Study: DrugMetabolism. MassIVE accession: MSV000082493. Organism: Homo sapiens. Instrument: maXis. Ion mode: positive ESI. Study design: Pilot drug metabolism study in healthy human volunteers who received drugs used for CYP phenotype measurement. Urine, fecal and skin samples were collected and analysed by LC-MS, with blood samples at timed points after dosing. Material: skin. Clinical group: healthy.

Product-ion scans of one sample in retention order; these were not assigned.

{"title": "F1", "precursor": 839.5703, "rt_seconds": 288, "mz_values": [835.617, 836.616, 839.570], "intensity_values": [1, 1, 100]}

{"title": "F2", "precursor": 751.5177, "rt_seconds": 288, "mz_values": [749.507, 751.517], "intensity_values": [1, 100]}

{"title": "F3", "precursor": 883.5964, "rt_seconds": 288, "mz_values": [879.651, 880.642, 881.568, 883.596], "intensity_values": [1, 1, 1, 100]}

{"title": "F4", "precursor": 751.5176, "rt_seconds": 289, "mz_values": [751.518], "intensity_values": [100]}

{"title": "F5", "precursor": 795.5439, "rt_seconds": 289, "mz_values": [791.589, 795.544], "intensity_values": [1, 100]}

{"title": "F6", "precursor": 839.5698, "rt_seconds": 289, "mz_values": [835.618, 836.614, 839.570], "intensity_values": [1, 1, 100]}

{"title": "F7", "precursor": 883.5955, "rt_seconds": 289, "mz_values": [879.640, 880.641, 883.595], "intensity_values": [1, 1, 100]}

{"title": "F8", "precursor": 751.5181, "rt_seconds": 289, "mz_values": [748.570, 751.518], "intensity_values": [1, 100]}

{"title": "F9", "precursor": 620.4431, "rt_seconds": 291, "mz_values": [540.007, 620.443], "intensity_values": [3, 100]}

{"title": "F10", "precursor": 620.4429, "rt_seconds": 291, "mz_values": [540.006, 620.443], "intensity_values": [2, 100]}

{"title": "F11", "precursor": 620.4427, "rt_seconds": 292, "mz_values": [540.007, 620.443], "intensity_values": [2, 100]}

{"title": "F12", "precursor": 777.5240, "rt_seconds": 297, "mz_values": [177.106, 263.236, 281.249, 299.260, 355.282, 356.286, 389.173, 399.330, 435.344, 445.233, 446.236, 447.239, 463.339], "intensity_values": [2, 2, 2, 3, 82, 21, 3, 2, 2, 100, 19, 4, 3]}

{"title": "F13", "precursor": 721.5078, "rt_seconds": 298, "mz_values": [177.108, 719.404, 719.447, 719.494, 721.506], "intensity_values": [1, 1, 1, 1, 100]}

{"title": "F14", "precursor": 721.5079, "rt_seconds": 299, "mz_values": [133.083, 719.428, 719.475, 721.507], "intensity_values": [1, 1, 1, 100]}

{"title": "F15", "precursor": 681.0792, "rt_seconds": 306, "mz_values": [131.067, 177.112, 188.101, 283.263, 311.297, 337.106, 338.106, 365.136, 366.138, 369.299, 677.359, 677.480, 678.484, 679.091, 679.442, 679.488, 679.571, 681.077], "intensity_values": [6, 6, 7, 16, 6, 43, 8, 90, 21, 7, 5, 100, 70, 5, 17, 25, 6, 54]}

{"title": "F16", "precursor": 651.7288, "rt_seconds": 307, "mz_values": [89.055, 102.066, 124.078, 133.082, 177.109, 254.138, 283.267, 311.292, 337.105, 338.105, 648.468, 648.875, 649.333, 649.389, 649.474, 650.089, 650.208, 651.727], "intensity_values": [8, 6, 5, 8, 8, 5, 22, 11, 100, 31, 72, 4, 4, 10, 28, 6, 7, 74]}

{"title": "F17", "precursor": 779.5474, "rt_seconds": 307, "mz_values": [89.057, 133.082, 146.094, 311.293, 312.297, 355.281, 775.466, 775.514, 775.652, 775.866, 776.060, 776.261, 776.462, 776.518, 776.658, 777.515, 777.797, 779.550], "intensity_values": [2, 3, 2, 8, 4, 4, 7, 5, 8, 16, 8, 11, 8, 2, 4, 6, 6, 100]}

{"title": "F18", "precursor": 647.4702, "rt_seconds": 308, "mz_values": [89.055, 154.084, 167.105, 177.110, 233.105, 235.792, 337.103, 338.106, 461.298, 529.371, 625.841, 626.467, 633.449, 644.016, 644.442, 644.531, 645.408, 647.469], "intensity_values": [1, 1, 1, 1, 1, 1, 14, 2, 1, 1, 1, 1, 1, 1, 3, 1, 3, 100]}

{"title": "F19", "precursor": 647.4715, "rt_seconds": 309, "mz_values": [133.080, 149.131, 251.126, 331.133, 331.167, 337.103, 338.113, 414.260, 431.288, 439.364, 465.302, 643.470, 644.464, 644.898, 645.416, 645.451, 645.729, 647.469], "intensity_values": [1, 1, 1, 1, 1, 16, 2, 1, 1, 1, 1, 1, 1, 1, 3, 4, 1, 100]}

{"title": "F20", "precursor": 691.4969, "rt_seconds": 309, "mz_values": [133.084, 154.086, 177.109, 221.128, 259.146, 311.293, 312.302, 507.366, 510.420, 511.421, 528.688, 688.398, 688.453, 688.557, 689.418, 689.480, 689.760, 691.496], "intensity_values": [1, 1, 2, 1, 1, 4, 1, 1, 2, 1, 1, 2, 3, 1, 8, 4, 2, 100]}

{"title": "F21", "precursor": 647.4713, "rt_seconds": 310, "mz_values": [133.077, 149.129, 166.090, 248.156, 249.108, 301.176, 319.160, 337.105, 337.173, 338.104, 353.191, 415.171, 459.390, 643.876, 644.442, 645.422, 645.740, 647.471], "intensity_values": [1, 1, 1, 1, 1, 1, 1, 16, 1, 1, 1, 1, 1, 1, 3, 4, 1, 100]}

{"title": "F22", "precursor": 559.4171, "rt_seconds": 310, "mz_values": [133.084, 166.090, 209.112, 254.143, 283.262, 284.244, 291.101, 359.233, 405.325, 420.257, 515.304, 556.342, 556.390, 556.895, 557.281, 557.349, 557.410, 559.417], "intensity_values": [1, 1, 1, 1, 1, 1, 1, 1, 1, 1, 1, 1, 2, 1, 1, 3, 2, 100]}

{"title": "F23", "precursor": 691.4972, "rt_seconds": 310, "mz_values": [89.057, 142.081, 177.106, 311.297, 312.294, 337.111, 409.277, 687.605, 687.807, 688.008, 688.148, 688.210, 688.409, 688.451, 688.602, 689.458, 689.758, 691.494], "intensity_values": [2, 1, 1, 5, 2, 1, 2, 2, 4, 5, 2, 3, 2, 2, 2, 9, 2, 100]}

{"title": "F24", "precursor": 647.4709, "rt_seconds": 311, "mz_values": [133.088, 195.102, 221.130, 293.203, 311.294, 312.298, 337.104, 338.117, 361.272, 429.294, 440.361, 457.361, 459.281, 644.444, 645.399, 645.438, 645.726, 647.470], "intensity_values": [1, 1, 1, 1, 2, 1, 19, 2, 1, 1, 1, 1, 1, 3, 4, 4, 4, 100]}

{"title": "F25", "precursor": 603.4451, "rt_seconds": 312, "mz_values": [166.090, 247.126, 278.142, 311.239, 313.109, 313.178, 314.179, 315.191, 329.195, 331.186, 332.188, 365.135, 427.357, 600.400, 601.364, 601.420, 601.489, 603.445], "intensity_values": [1, 1, 1, 1, 1, 29, 5, 1, 1, 5, 1, 2, 1, 2, 2, 5, 1, 100]}

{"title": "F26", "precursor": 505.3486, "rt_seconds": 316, "mz_values": [95.050, 151.076, 157.120, 171.060, 173.127, 193.124, 237.138, 290.152, 337.160, 361.310, 401.299, 489.329, 502.323, 502.378, 502.824, 503.333, 503.379, 505.350], "intensity_values": [1, 1, 1, 1, 1, 1, 1, 1, 1, 1, 1, 1, 1, 5, 1, 4, 4, 100]}

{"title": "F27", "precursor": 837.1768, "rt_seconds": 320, "mz_values": [117.090, 133.081, 177.110, 188.104, 261.131, 283.268, 311.296, 312.299, 313.308, 807.832, 833.495, 833.556, 834.210, 834.526, 835.191, 835.521, 835.599, 837.176], "intensity_values": [2, 4, 2, 4, 6, 2, 19, 6, 2, 4, 2, 6, 3, 2, 11, 15, 3, 100]}

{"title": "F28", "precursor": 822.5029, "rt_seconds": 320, "mz_values": [89.056, 133.083, 144.073, 177.111, 210.113, 283.263, 311.296, 312.297, 369.295, 421.231, 421.250, 818.509, 819.009, 819.483, 819.543, 820.513, 820.845, 822.502], "intensity_values": [2, 3, 2, 2, 2, 4, 15, 3, 2, 2, 2, 2, 2, 2, 3, 11, 12, 100]}

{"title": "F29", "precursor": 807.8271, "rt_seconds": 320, "mz_values": [89.056, 133.082, 144.074, 311.294, 312.298, 321.237, 369.296, 409.284, 463.321, 785.826, 803.515, 804.185, 804.518, 805.202, 805.517, 805.836, 806.176, 807.826], "intensity_values": [1, 3, 2, 15, 5, 1, 2, 1, 1, 1, 10, 1, 25, 1, 8, 9, 18, 100]}

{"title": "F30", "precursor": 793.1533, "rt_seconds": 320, "mz_values": [89.055, 133.084, 166.087, 177.111, 188.104, 254.141, 265.149, 283.268, 311.295, 312.296, 419.223, 789.459, 789.532, 790.177, 790.543, 791.161, 791.499, 793.151], "intensity_values": [2, 4, 1, 1, 2, 1, 1, 1, 16, 5, 1, 1, 1, 1, 1, 11, 13, 100]}

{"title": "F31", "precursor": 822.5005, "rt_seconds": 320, "mz_values": [89.059, 133.082, 166.085, 177.106, 221.141, 283.260, 311.293, 312.301, 763.780, 793.179, 793.478, 818.499, 819.203, 819.516, 819.554, 820.519, 820.848, 822.500], "intensity_values": [3, 5, 5, 4, 3, 4, 16, 5, 3, 3, 3, 3, 3, 6, 7, 12, 13, 100]}

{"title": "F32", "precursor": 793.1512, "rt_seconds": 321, "mz_values": [133.082, 144.075, 166.088, 177.111, 188.102, 210.116, 311.295, 312.298, 343.246, 763.462, 778.137, 785.803, 789.527, 790.538, 791.163, 791.496, 791.560, 793.149], "intensity_values": [3, 2, 1, 2, 2, 2, 19, 4, 2, 1, 2, 1, 2, 1, 14, 13, 2, 100]}

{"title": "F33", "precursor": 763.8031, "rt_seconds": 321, "mz_values": [89.054, 133.084, 177.112, 210.117, 221.138, 243.157, 254.142, 265.163, 311.294, 312.300, 756.470, 759.491, 760.487, 760.963, 761.490, 761.813, 762.146, 763.799], "intensity_values": [3, 3, 2, 2, 2, 1, 2, 1, 20, 7, 1, 1, 8, 1, 4, 13, 9, 100]}

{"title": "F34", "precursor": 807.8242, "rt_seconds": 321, "mz_values": [89.059, 133.081, 177.111, 311.294, 312.293, 331.208, 749.116, 778.459, 803.511, 803.989, 804.514, 805.016, 805.516, 805.630, 805.838, 806.021, 806.177, 807.824], "intensity_values": [3, 3, 3, 10, 3, 2, 3, 3, 4, 4, 100, 90, 47, 3, 8, 15, 4, 53]}

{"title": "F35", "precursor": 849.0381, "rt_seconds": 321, "mz_values": [89.054, 227.197, 283.265, 284.272, 311.295, 590.478, 792.686, 792.814, 793.145, 793.484, 793.813, 845.515, 846.055, 846.483, 846.557, 846.605, 847.061, 849.042], "intensity_values": [4, 3, 11, 4, 3, 3, 4, 8, 7, 5, 4, 14, 8, 4, 12, 12, 8, 100]}

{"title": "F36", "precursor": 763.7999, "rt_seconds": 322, "mz_values": [89.055, 133.084, 166.089, 177.110, 188.102, 210.114, 232.127, 254.141, 311.294, 312.299, 749.122, 756.806, 760.489, 760.988, 761.497, 761.814, 762.146, 763.799], "intensity_values": [3, 2, 1, 2, 1, 1, 1, 1, 15, 3, 2, 1, 5, 2, 3, 12, 17, 100]}

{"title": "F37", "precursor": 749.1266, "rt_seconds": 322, "mz_values": [89.055, 133.084, 144.077, 166.090, 177.113, 188.103, 210.112, 221.135, 232.126, 311.294, 312.298, 313.299, 377.213, 741.802, 745.499, 747.135, 747.471, 749.123], "intensity_values": [1, 3, 1, 2, 2, 1, 1, 1, 1, 16, 2, 1, 1, 1, 1, 7, 11, 100]}

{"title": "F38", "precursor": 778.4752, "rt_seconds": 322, "mz_values": [89.054, 133.081, 144.074, 188.101, 210.110, 254.152, 276.151, 311.297, 312.301, 337.109, 343.243, 749.124, 760.772, 763.461, 775.512, 776.489, 776.823, 778.475], "intensity_values": [3, 4, 2, 2, 2, 2, 2, 22, 5, 3, 2, 2, 2, 2, 5, 11, 8, 100]}

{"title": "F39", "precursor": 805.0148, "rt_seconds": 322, "mz_values": [89.055, 133.083, 177.109, 188.107, 265.167, 283.265, 311.293, 357.339, 748.787, 749.125, 749.793, 801.520, 802.031, 802.531, 802.589, 803.031, 803.512, 805.013], "intensity_values": [3, 5, 4, 2, 3, 5, 4, 2, 3, 5, 2, 3, 9, 7, 4, 4, 11, 100]}

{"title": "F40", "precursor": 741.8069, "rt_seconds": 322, "mz_values": [87.039, 89.056, 133.084, 144.078, 166.086, 177.111, 210.120, 221.138, 232.127, 311.296, 312.300, 421.236, 738.462, 738.771, 739.435, 739.463, 739.776, 740.105], "intensity_values": [6, 13, 19, 7, 5, 24, 6, 6, 6, 100, 26, 5, 6, 5, 9, 8, 9, 11]}

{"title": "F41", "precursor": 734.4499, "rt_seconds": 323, "mz_values": [89.056, 133.083, 166.087, 177.110, 188.101, 210.115, 221.139, 232.130, 254.141, 311.296, 312.301, 726.779, 727.121, 730.807, 731.482, 732.465, 732.795, 734.448], "intensity_values": [2, 3, 1, 2, 1, 1, 1, 1, 1, 15, 4, 1, 2, 1, 2, 10, 12, 100]}

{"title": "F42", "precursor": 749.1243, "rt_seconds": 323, "mz_values": [89.055, 133.084, 144.076, 166.090, 177.113, 188.103, 210.115, 221.140, 254.144, 311.294, 312.300, 719.778, 720.105, 734.443, 745.488, 747.137, 747.470, 749.123], "intensity_values": [4, 3, 2, 2, 2, 4, 2, 2, 2, 16, 3, 2, 1, 1, 2, 14, 16, 100]}

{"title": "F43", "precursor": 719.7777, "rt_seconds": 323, "mz_values": [89.055, 133.081, 144.077, 166.086, 177.111, 188.104, 221.136, 232.130, 254.143, 287.162, 311.295, 312.298, 716.469, 717.455, 717.504, 717.788, 718.123, 719.773], "intensity_values": [2, 3, 1, 1, 2, 1, 1, 1, 1, 1, 17, 4, 2, 1, 2, 6, 8, 100]}

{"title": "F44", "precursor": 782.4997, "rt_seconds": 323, "mz_values": [87.040, 89.053, 133.082, 177.108, 188.104, 210.115, 283.265, 734.453, 772.020, 778.470, 778.804, 779.139, 779.502, 779.544, 779.964, 780.018, 780.526, 782.501], "intensity_values": [1, 1, 2, 1, 1, 1, 2, 2, 2, 11, 7, 5, 3, 4, 1, 6, 7, 100]}

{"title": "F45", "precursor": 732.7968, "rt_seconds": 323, "mz_values": [89.055, 133.085, 144.074, 166.085, 177.112, 188.101, 221.139, 232.132, 298.167, 311.295, 312.297, 343.247, 419.221, 421.238, 727.127, 729.483, 731.147, 732.794], "intensity_values": [11, 16, 16, 10, 14, 11, 8, 12, 6, 100, 21, 6, 6, 6, 8, 8, 9, 63]}

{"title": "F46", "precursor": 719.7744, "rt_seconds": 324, "mz_values": [89.055, 133.084, 144.073, 166.086, 177.111, 188.104, 210.116, 221.141, 311.296, 312.299, 712.119, 716.459, 716.963, 717.463, 717.788, 717.964, 718.122, 719.774], "intensity_values": [2, 3, 1, 2, 3, 2, 1, 1, 16, 4, 2, 15, 12, 7, 11, 2, 14, 100]}

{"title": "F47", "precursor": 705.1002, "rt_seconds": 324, "mz_values": [89.055, 133.084, 166.086, 177.110, 188.102, 210.116, 221.140, 232.131, 254.144, 267.269, 311.294, 312.296, 365.136, 377.216, 697.777, 703.112, 703.446, 705.098], "intensity_values": [2, 4, 1, 4, 1, 1, 1, 1, 1, 1, 18, 4, 1, 1, 1, 7, 12, 100]}

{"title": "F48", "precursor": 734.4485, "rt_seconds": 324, "mz_values": [89.056, 133.083, 144.076, 177.110, 210.112, 232.129, 311.294, 312.299, 365.135, 377.217, 704.766, 705.424, 727.116, 727.487, 731.493, 732.460, 732.804, 734.448], "intensity_values": [5, 5, 2, 4, 2, 2, 20, 3, 2, 3, 2, 2, 2, 2, 7, 10, 9, 100]}

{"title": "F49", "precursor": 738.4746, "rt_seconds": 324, "mz_values": [89.056, 133.082, 166.084, 177.115, 188.102, 311.294, 365.136, 720.107, 734.113, 734.447, 734.783, 735.116, 735.453, 735.522, 735.786, 735.997, 736.500, 738.473], "intensity_values": [1, 2, 1, 2, 1, 2, 2, 1, 1, 7, 16, 10, 5, 4, 2, 6, 6, 100]}

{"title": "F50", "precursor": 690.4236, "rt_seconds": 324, "mz_values": [89.055, 133.083, 144.076, 166.087, 177.110, 188.102, 221.137, 232.130, 243.151, 276.157, 311.294, 312.299, 343.245, 683.106, 687.475, 688.438, 688.774, 690.423], "intensity_values": [3, 2, 2, 1, 3, 2, 1, 1, 1, 1, 16, 3, 1, 1, 1, 10, 9, 100]}

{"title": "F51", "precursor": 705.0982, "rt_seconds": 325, "mz_values": [85.095, 89.056, 133.085, 144.076, 166.088, 177.110, 188.102, 210.116, 254.145, 311.293, 312.299, 313.299, 701.473, 702.407, 702.450, 703.117, 703.448, 705.098], "intensity_values": [1, 3, 3, 2, 2, 3, 1, 1, 4, 16, 4, 1, 2, 2, 2, 7, 10, 100]}

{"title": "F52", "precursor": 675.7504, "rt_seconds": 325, "mz_values": [89.056, 133.082, 144.073, 166.090, 177.109, 188.101, 199.125, 311.296, 312.297, 365.136, 668.423, 672.435, 672.936, 673.439, 673.484, 673.758, 674.095, 675.747], "intensity_values": [5, 4, 2, 2, 3, 2, 2, 18, 4, 2, 2, 6, 4, 3, 2, 5, 5, 100]}

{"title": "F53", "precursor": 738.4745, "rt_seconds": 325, "mz_values": [89.055, 283.266, 311.300, 365.138, 690.761, 734.450, 734.777, 735.112, 735.451, 735.522, 736.001, 736.523, 738.474], "intensity_values": [3, 2, 2, 3, 2, 5, 6, 4, 7, 71, 8, 33, 100]}

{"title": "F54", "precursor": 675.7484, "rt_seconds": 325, "mz_values": [89.055, 124.080, 133.083, 177.111, 199.125, 221.140, 243.153, 311.295, 312.300, 365.136, 668.427, 672.435, 672.938, 673.438, 673.757, 673.939, 674.096, 675.748], "intensity_values": [4, 2, 5, 5, 2, 1, 2, 16, 5, 3, 1, 45, 38, 21, 11, 6, 12, 100]}

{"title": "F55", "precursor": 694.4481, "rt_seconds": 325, "mz_values": [85.096, 89.055, 133.084, 177.110, 188.100, 311.300, 675.415, 675.747, 683.455, 690.424, 690.757, 691.091, 691.429, 691.498, 691.756, 691.970, 692.491, 694.447], "intensity_values": [1, 2, 2, 2, 1, 2, 1, 2, 1, 4, 18, 10, 7, 18, 1, 7, 10, 100]}

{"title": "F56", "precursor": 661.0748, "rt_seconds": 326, "mz_values": [89.055, 124.075, 133.083, 144.076, 166.088, 177.112, 188.102, 210.114, 232.132, 276.155, 311.295, 312.301, 653.406, 657.456, 659.086, 659.423, 659.475, 661.072], "intensity_values": [4, 1, 5, 3, 2, 3, 2, 2, 2, 2, 21, 5, 1, 2, 5, 5, 2, 100]}

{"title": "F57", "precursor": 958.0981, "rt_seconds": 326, "mz_values": [89.056, 133.084, 177.111, 311.294, 312.299, 955.117, 955.619, 956.121, 958.097], "intensity_values": [1, 1, 1, 7, 1, 10, 9, 5, 100]}

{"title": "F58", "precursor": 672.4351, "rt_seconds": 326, "mz_values": [89.055, 133.083, 144.074, 166.089, 177.111, 311.295, 312.297, 377.218, 661.442, 661.939, 669.405, 669.451, 669.510, 669.955, 670.360, 670.453, 670.531, 672.434], "intensity_values": [1, 4, 1, 1, 2, 2, 1, 1, 1, 1, 1, 1, 1, 5, 1, 5, 1, 100]}

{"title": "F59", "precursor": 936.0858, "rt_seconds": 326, "mz_values": [133.083, 166.086, 177.108, 221.138, 311.294, 312.299, 931.670, 932.538, 932.654, 933.102, 933.606, 934.103, 936.084], "intensity_values": [2, 1, 1, 1, 9, 2, 1, 1, 1, 7, 8, 4, 100]}

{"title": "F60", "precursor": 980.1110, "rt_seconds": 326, "mz_values": [133.081, 177.109, 311.296, 312.301, 914.078, 935.585, 936.083, 936.587, 946.600, 957.593, 975.571, 975.613, 976.567, 976.695, 977.134, 977.633, 978.135, 980.109], "intensity_values": [2, 2, 12, 2, 1, 1, 1, 2, 1, 1, 1, 1, 1, 1, 7, 7, 4, 100]}
